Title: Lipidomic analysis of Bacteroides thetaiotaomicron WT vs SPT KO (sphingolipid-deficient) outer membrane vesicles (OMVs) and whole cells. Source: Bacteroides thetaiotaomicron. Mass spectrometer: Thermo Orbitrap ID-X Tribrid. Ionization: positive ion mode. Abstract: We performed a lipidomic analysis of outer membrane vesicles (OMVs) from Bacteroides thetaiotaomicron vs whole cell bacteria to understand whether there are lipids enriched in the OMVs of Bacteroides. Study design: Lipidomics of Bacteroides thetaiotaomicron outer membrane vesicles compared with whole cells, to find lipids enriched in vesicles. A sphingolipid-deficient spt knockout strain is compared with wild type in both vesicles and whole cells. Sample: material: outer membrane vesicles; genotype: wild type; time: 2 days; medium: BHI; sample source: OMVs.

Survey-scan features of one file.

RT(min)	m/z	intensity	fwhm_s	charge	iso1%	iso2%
4.09	211.109	5.5e4	2	-	-	-
4.09	324.251	4.0e5	2	1	13	-
4.09	413.230	1.0e5	2	1	24	-
4.09	887.407	9.5e4	3	2	99	-
4.10	302.269	2.9e5	2	1	15	-
4.10	339.251	1.4e5	2	1	25	-
4.10	424.327	6.1e4	3	-	-	-
4.10	409.131	5.8e4	2	-	-	-
4.11	273.185	2.4e5	2	1	20	-
4.11	361.222	1.9e5	2	1	23	-
4.11	313.274	9.5e4	2	1	30	-
4.11	281.247	6.2e4	2	-	-	-
4.11	383.204	3.3e5	2	1	17	-
4.11	329.317	1.2e5	2	1	22	-
4.11	611.533	5.1e4	2	-	-	-
4.12	240.269	3.3e5	4	1	18	-
4.12	360.347	2.6e5	2	1	23	-
4.12	650.320	1.8e5	2	2	61	-
4.12	454.245	1.2e5	2	1	18	-
4.12	702.494	9.4e4	3	1	43	-
4.12	677.497	7.9e4	2	1	34	28
4.12	516.216	7.7e4	2	-	-	-
4.12	648.505	7.2e4	2	-	-	-
4.12	502.200	6.2e4	2	-	-	-
4.12	508.217	6.1e4	2	-	-	-
4.12	626.191	5.2e4	3	-	-	-
4.12	326.246	5.0e4	4	-	-	-
4.12	372.242	3.9e5	2	1	18	-
4.12	386.258	2.3e5	2	1	21	-
4.12	440.230	1.9e5	2	1	20	-
4.12	316.310	1.4e5	2	-	-	-
4.12	394.224	8.4e4	2	-	-	-
4.12	896.696	8.3e4	2	1	51	36
4.12	226.253	6.7e4	3	-	-	-
4.12	522.233	6.5e4	2	-	-	-
4.12	316.335	6.1e4	2	-	-	-
4.12	584.203	5.9e4	2	-	-	-
4.12	631.492	5.1e4	2	-	-	-
4.13	335.279	2.4e5	3	-	-	-
4.13	291.253	1.6e5	4	1	15	-
